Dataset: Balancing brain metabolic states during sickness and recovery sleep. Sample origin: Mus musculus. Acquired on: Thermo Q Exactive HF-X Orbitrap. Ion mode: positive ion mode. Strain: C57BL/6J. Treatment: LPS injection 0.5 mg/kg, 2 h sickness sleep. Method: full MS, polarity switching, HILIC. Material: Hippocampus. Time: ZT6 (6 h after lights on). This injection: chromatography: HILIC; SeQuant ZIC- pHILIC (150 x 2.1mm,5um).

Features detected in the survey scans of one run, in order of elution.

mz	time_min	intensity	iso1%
105.074	11.77	3.3e5	-
114.066	11.79	5.0e6	-
176.991	11.79	1.1e6	-
95.997	11.79	3.7e5	-
124.087	11.81	2.5e6	-
152.071	11.81	6.3e5	-
212.101	11.81	4.4e5	-
104.071	11.83	6.0e6	-
136.062	11.83	3.0e6	-
321.912	11.83	1.1e6	14
194.020	11.83	4.9e5	-
212.120	11.83	4.0e5	-
632.813	11.83	3.5e5	-
130.050	11.85	3.4e6	-
176.990	11.85	1.3e6	-
258.916	11.85	4.4e5	-
352.988	11.85	3.7e5	-
176.967	11.87	1.5e6	-
275.943	11.87	5.7e5	-
212.089	11.87	4.4e5	-
434.880	11.87	3.5e5	-
194.001	11.89	1.3e6	-
176.952	11.89	1.2e6	-
220.182	11.89	3.1e5	-
203.150	11.91	3.9e6	7
98.984	11.91	1.9e6	-
334.924	11.91	3.9e5	-
498.956	11.91	3.1e5	-
176.953	11.92	1.2e6	-
352.923	11.92	5.8e5	-
397.920	11.92	5.6e5	-
193.993	11.92	5.2e5	-
406.145	11.92	5.0e5	-
212.090	11.92	4.3e5	-
352.881	11.92	3.5e5	-
212.070	11.92	3.4e5	-
340.019	11.92	3.4e5	-
130.050	11.94	3.3e6	-
176.967	11.94	1.3e6	-
193.975	11.94	4.8e5	-
523.997	11.96	3.2e5	-
516.967	11.98	8.1e5	-
86.096	11.98	2.9e5	-
98.984	12.00	2.0e6	-
341.003	12.00	1.9e6	9
176.954	12.00	7.9e5	-
692.930	12.00	4.0e5	-
358.029	12.00	2.9e5	-
176.990	12.02	1.1e6	-
194.003	12.02	4.9e5	-
238.024	12.04	6.8e5	-
194.019	12.04	4.7e5	-
352.988	12.04	3.4e5	-
128.107	12.05	2.6e6	-
352.924	12.05	4.7e5	-
76.076	12.05	3.6e5	-
212.089	12.05	3.6e5	-
212.120	12.05	3.2e5	-
190.050	12.07	7.0e5	-
709.933	12.07	5.6e5	-
391.284	12.07	4.2e5	-
413.987	12.09	3.5e5	-
710.363	12.09	2.9e5	-
430.088	12.13	3.0e5	-
176.952	12.19	1.1e6	-
84.081	12.22	5.3e5	-
352.947	12.22	5.1e5	-
352.881	12.22	3.3e5	-
176.953	12.26	1.1e6	-
130.086	12.26	1.1e6	-
176.991	12.28	9.6e5	-
104.070	12.30	5.3e6	-
124.087	12.30	2.0e6	-
102.091	12.30	1.1e6	-
194.019	12.32	3.7e5	-
352.988	12.32	3.3e5	-
212.120	12.32	3.3e5	-
352.923	12.34	5.1e5	-
193.994	12.34	3.9e5	-
103.086	12.37	6.2e5	-
119.090	12.37	3.9e5	-
212.090	12.37	3.5e5	-
130.050	12.41	3.8e6	-
98.984	12.41	2.1e6	-
86.060	12.41	2.1e6	6
111.117	12.41	1.4e6	10
176.990	12.41	1.0e6	-
97.065	12.41	3.1e5	-
352.947	12.43	4.6e5	-
104.070	12.45	6.4e6	-
114.066	12.45	6.0e6	-
122.081	12.45	3.2e6	-
136.062	12.45	3.1e6	-
132.102	12.45	3.1e6	-
176.952	12.45	1.0e6	-
176.989	12.45	9.7e5	-
100.112	12.45	4.2e5	-
401.878	12.47	4.5e5	-
122.081	12.52	2.8e6	-
177.054	12.52	1.9e6	12
176.966	12.52	1.2e6	-
212.099	12.54	8.4e5	-
212.089	12.54	4.2e5	-
212.070	12.54	3.5e5	-
130.050	12.56	3.3e6	-
191.139	12.56	8.2e5	-
193.993	12.56	3.2e5	-
352.880	12.58	3.5e5	-
176.966	12.63	1.1e6	-
176.991	12.65	6.1e5	-
536.884	12.65	6.0e5	-
130.050	12.67	2.9e6	-
322.076	12.69	4.3e6	11
136.062	12.71	2.9e6	-
176.952	12.71	9.4e5	-
304.066	12.71	3.0e5	-
133.097	12.73	4.9e5	-
194.084	12.75	4.2e6	-
122.081	12.75	2.7e6	-
124.087	12.76	2.2e6	-
135.101	12.78	3.7e6	-
352.945	12.78	4.4e5	-
114.066	12.80	4.9e6	-
199.169	12.80	1.4e6	-
130.050	12.82	3.4e6	-
352.924	12.82	5.5e5	-
352.922	12.82	5.2e5	-
513.056	12.86	3.1e5	-
144.102	12.88	2.6e6	6
194.001	12.88	8.7e5	-
123.594	12.88	8.2e5	-
84.081	12.88	3.5e5	-
104.071	12.90	5.8e6	-
72.081	12.90	5.7e5	-
352.947	12.90	4.5e5	-
194.003	12.90	4.3e5	-
98.984	12.93	1.6e6	-
104.070	12.97	5.0e6	-
137.071	12.99	4.3e6	-
130.050	13.01	3.3e6	-
176.952	13.01	9.4e5	-
98.984	13.03	1.6e6	-
176.991	13.03	4.9e5	-
352.947	13.05	4.4e5	-
255.097	13.05	3.3e5	-
336.914	13.06	4.2e5	-
138.074	13.06	3.8e5	-
136.062	13.10	2.8e6	-
171.113	13.14	2.8e6	-
124.087	13.18	2.1e6	-
176.967	13.18	9.9e5	-
176.967	13.18	9.7e5	-
193.992	13.18	3.6e5	-
352.922	13.20	4.9e5	-
352.923	13.21	5.2e5	-
95.996	13.21	3.1e5	-
232.165	13.23	4.1e5	-
176.967	13.25	9.9e5	-
193.993	13.25	4.2e5	-
130.050	13.27	3.1e6	-
176.966	13.27	9.2e5	-
176.990	13.29	8.1e5	-
119.085	13.29	3.5e5	-
902.806	13.29	3.2e5	-
352.988	13.29	3.2e5	-
194.019	13.29	3.0e5	-
104.071	13.33	5.5e6	-
194.084	13.33	4.3e6	-
171.113	13.33	3.0e6	-
136.062	13.33	2.8e6	-
212.120	13.33	3.3e5	-
130.050	13.38	3.3e6	-
130.086	13.38	1.8e6	-
352.948	13.38	4.9e5	-
176.952	13.42	7.0e5	-
114.066	13.44	6.2e6	-
84.081	13.44	1.7e6	-
104.071	13.48	6.5e6	-
122.081	13.48	3.1e6	-
132.102	13.48	2.4e6	-
675.004	13.48	9.4e5	10
850.967	13.48	4.6e5	-
252.163	13.48	4.3e5	16
130.086	13.49	5.4e6	5
499.040	13.49	2.5e6	10
84.081	13.49	2.2e6	7
323.076	13.49	6.9e5	-
155.127	13.51	3.8e6	-
137.103	13.51	1.1e6	-
135.101	13.53	3.5e6	-
507.054	13.53	5.3e5	-
194.084	13.55	4.1e6	-
152.128	13.55	2.0e6	-
90.095	13.55	6.0e5	-
176.990	13.57	6.9e5	-
98.984	13.59	1.4e6	-
217.107	13.61	2.8e6	-
257.932	13.63	2.9e6	-
122.076	13.64	3.0e5	-
212.070	13.64	2.9e5	-
